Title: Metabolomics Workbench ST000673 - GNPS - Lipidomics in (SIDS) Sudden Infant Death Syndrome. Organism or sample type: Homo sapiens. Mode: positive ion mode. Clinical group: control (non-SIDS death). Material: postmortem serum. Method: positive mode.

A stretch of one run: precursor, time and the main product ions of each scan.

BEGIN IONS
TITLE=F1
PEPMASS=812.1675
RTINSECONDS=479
124.9991 21
184.0731 907
185.0771 99
604.5912 25
626.5684 67
626.5895 136
627.5894 83
628.5814 60
631.6338 22
632.6237 22
652.5939 76
653.6047 73
750.5703 322
751.5392 62
751.5800 165
752.5739 165
753.5977 24
776.5815 237
777.5991 118
786.6082 52
787.6687 817
788.6151 45
788.6696 659
789.6403 38
789.6870 36
793.6881 54
794.6694 22
794.6868 30
809.6488 999
810.6515 997
812.1645 413
END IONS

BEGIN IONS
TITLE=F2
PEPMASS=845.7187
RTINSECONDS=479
184.0734 167
787.5936 26
787.6680 999
845.7181 169
END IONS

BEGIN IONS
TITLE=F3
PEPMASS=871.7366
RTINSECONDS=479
184.0731 168
811.6569 29
813.6835 999
871.7355 145
END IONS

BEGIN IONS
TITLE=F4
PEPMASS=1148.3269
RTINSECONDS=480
266.9916 30
281.0533 31
297.0890 13
343.0239 7
355.0708 104
356.0824 10
357.0670 35
371.0927 14
371.1267 21
373.0984 32
429.0931 57
430.0828 42
445.1088 77
446.1136 16
447.1133 60
447.1299 31
503.0953 33
809.6376 21
835.6505 43
1113.2812 111
1148.3245 999
END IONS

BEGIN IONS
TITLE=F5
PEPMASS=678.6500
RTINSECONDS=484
59.0635 107
184.0751 7
262.2554 11
379.2848 24
381.2980 21
383.3188 7
517.4222 7
579.5913 5
580.5386 14
601.5166 16
602.5853 23
618.1814 6
620.5972 8
643.6328 6
661.5438 6
678.6491 999
END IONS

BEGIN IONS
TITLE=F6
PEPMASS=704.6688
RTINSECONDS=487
59.0635 97
184.0734 110
185.0787 16
262.2552 8
264.2731 11
370.3563 8
628.5938 28
646.6111 7
702.4301 10
704.6641 999
END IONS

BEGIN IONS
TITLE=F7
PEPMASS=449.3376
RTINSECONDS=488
59.0635 722
449.3358 999
END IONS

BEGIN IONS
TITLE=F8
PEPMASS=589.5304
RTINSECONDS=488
59.0631 356
221.1204 10
587.6360 9
589.5284 999
END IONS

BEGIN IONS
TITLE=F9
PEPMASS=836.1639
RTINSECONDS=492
184.0743 32
612.6035 30
652.6002 729
653.6039 391
776.5923 999
777.5947 709
836.1639 216
END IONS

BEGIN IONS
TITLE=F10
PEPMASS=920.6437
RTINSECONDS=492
184.0740 16
633.3674 12
652.6038 71
697.3460 71
755.5675 13
776.5897 100
809.6510 15
835.6646 486
837.6823 16
838.6279 24
838.6772 46
858.6658 25
860.5791 25
861.5670 10
861.5927 22
862.6902 16
876.6620 10
903.5015 247
903.5527 10
903.6412 14
920.6484 999
END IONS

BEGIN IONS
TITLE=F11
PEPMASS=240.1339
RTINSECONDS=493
55.0544 16
73.0314 38
84.0793 41
85.0404 407
85.0615 20
88.1116 31
114.0252 59
120.0825 24
121.0254 36
127.0869 656
139.0465 26
149.0238 126
153.0680 14
158.0151 28
164.0775 85
177.0449 59
177.0693 88
180.9746 74
195.1087 31
195.1215 46
198.0940 16
198.1158 16
223.1122 83
223.1518 33
225.1339 33
240.1351 999
END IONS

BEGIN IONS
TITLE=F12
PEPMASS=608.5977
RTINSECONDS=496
224.2374 34
236.2369 409
250.2541 34
254.2472 53
572.5731 68
590.5836 999
608.5996 185
END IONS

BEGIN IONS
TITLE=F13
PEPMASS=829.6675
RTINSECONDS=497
184.0737 134
185.0745 33
640.5914 39
640.6151 25
652.5974 82
764.5688 41
764.5934 126
770.4841 53
776.5911 174
811.6779 38
812.5180 38
823.6570 999
824.6614 86
824.6986 38
826.6561 21
END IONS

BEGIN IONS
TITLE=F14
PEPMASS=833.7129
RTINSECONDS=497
184.0729 177
385.2767 34
386.2769 30
448.3544 17
449.3590 11
650.4988 10
650.5219 7
650.5870 20
691.5931 7
692.6036 21
746.6174 11
774.5157 15
774.5699 39
775.6417 10
798.6603 5
833.7025 999
END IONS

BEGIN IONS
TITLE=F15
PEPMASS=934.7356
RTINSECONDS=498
184.0724 104
823.6573 61
849.6571 21
874.6068 22
876.6787 999
END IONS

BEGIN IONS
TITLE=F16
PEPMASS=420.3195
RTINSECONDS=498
69.0722 19
74.0965 10
88.1141 21
97.0651 22
100.1145 11
149.0210 72
150.0279 34
162.9480 88
185.0886 8
222.0185 56
252.9796 9
255.9832 9
264.2682 50
268.9911 55
294.9833 19
297.0085 19
313.0017 147
313.0215 20
321.1993 30
325.0395 295
337.1931 10
337.2242 31
343.0522 60
367.3417 139
385.2796 22
385.3128 44
385.3474 132
402.1450 34
403.1460 135
403.3204 11
411.3088 172
420.3187 999
END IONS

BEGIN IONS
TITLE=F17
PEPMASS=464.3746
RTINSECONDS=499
74.0981 997
88.1140 44
147.0644 23
162.9463 24
171.1386 110
341.0242 52
404.8000 94
413.3260 57
413.8157 76
429.0894 87
431.0977 39
464.3747 999
END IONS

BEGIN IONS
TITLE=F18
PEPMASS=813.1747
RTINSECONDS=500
184.0729 999
252.2673 30
264.2679 395
265.2723 71
282.2793 46
368.3885 25
602.6182 21
603.6364 28
614.6207 120
615.6243 76
616.6412 33
632.6324 602
633.6372 311
640.5983 26
650.6435 78
651.6470 54
764.5950 43
765.5964 43
794.6860 960
795.6874 999
801.6804 218
802.6877 187
813.1728 115
END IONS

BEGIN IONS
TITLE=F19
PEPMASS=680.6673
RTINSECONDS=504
59.0632 125
264.2745 9
381.2977 26
383.3146 20
463.3763 22
495.2682 28
519.4460 15
551.3310 33
604.5964 36
607.3906 49
622.6117 10
662.6188 9
662.6500 19
663.4554 190
670.5997 9
678.4865 6
680.6676 999
END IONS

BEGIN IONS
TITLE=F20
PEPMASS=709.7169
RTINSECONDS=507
59.0624 7
88.1131 237
236.2364 11
264.2690 36
586.5886 15
604.6028 181
622.6096 79
631.6204 9
632.6039 7
632.6282 13
650.6408 10
709.7142 999
END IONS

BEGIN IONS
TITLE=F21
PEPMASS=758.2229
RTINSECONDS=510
147.0652 16
184.0732 43
207.0325 13
221.0839 33
266.9965 8
281.0503 158
295.1044 7
326.9628 11
341.0178 65
355.0690 50
369.1228 6
415.0348 45
429.0876 79
475.0008 5
503.1059 112
758.2197 999
END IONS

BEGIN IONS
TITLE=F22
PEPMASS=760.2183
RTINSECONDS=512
184.0734 632
281.0521 83
282.0517 29
283.0483 64
341.0185 44
343.0125 35
357.0679 23
415.0294 24
417.0379 26
503.1096 46
504.1109 29
505.1027 75
760.2219 999
END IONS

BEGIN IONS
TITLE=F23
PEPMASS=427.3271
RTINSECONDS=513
86.0976 22
93.0724 12
101.1066 12
162.9444 125
165.0911 15
222.0150 24
264.2653 65
406.3372 8
410.2057 32
418.3227 185
427.3281 999
END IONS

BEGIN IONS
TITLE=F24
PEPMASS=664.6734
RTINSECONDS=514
59.0631 137
264.2660 46
266.2843 49
267.2871 13
278.2861 54
280.2878 74
297.2888 14
369.3578 16
377.2346 24
440.2060 8
495.2547 81
496.3000 45
551.3269 28
552.3300 19
565.5629 96
608.3828 20
608.4117 45
628.6128 30
629.5120 115
629.5453 292
629.6022 20
646.5644 15
646.6026 56
646.6408 260
646.6682 87
647.4253 31
647.5392 162
647.6746 108
664.6705 999
END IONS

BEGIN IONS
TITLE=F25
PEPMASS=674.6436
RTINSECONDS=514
252.2668 40
262.2519 99
264.2671 210
267.1227 21
282.2806 67
290.2909 32
308.2946 33
557.1636 38
614.1824 47
616.1793 95
626.6168 40
638.6257 80
656.6295 999
END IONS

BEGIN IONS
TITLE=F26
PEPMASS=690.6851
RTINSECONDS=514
59.0643 999
184.0706 924
369.3361 349
575.4933 327
575.5136 490
575.5361 218
655.5454 116
END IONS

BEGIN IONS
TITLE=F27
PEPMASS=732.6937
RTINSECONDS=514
59.0641 92
133.0838 123
177.1114 134
184.0735 735
265.1628 46
435.3419 117
547.3086 194
547.3332 99
547.3480 66
547.3738 66
615.6198 105
631.6190 47
633.6369 165
647.6272 95
656.6390 120
697.5831 74
714.6572 100
715.5196 150
715.5762 75
732.6998 999
END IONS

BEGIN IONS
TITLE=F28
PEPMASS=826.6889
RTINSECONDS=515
184.0727 282
264.2677 35
646.6512 83
654.6151 129
767.6116 31
778.6060 351
797.6848 31
808.6995 151
815.7010 999
816.7008 83
END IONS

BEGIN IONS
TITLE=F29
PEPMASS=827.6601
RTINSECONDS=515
184.0732 749
185.0739 49
264.2688 52
265.2771 24
351.1344 24
629.6461 45
645.4657 35
647.6489 89
654.6185 85
655.6185 187
656.6277 46
665.6732 39
768.6179 38
778.6100 207
779.6139 259
780.6160 122
798.1379 29
809.7003 255
815.7036 432
816.6987 999
817.7117 369
825.0179 51
END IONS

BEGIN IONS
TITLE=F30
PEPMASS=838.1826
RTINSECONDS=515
632.6376 26
654.6155 649
655.6185 356
778.6067 999
779.6125 830
835.0066 21
838.1838 350
END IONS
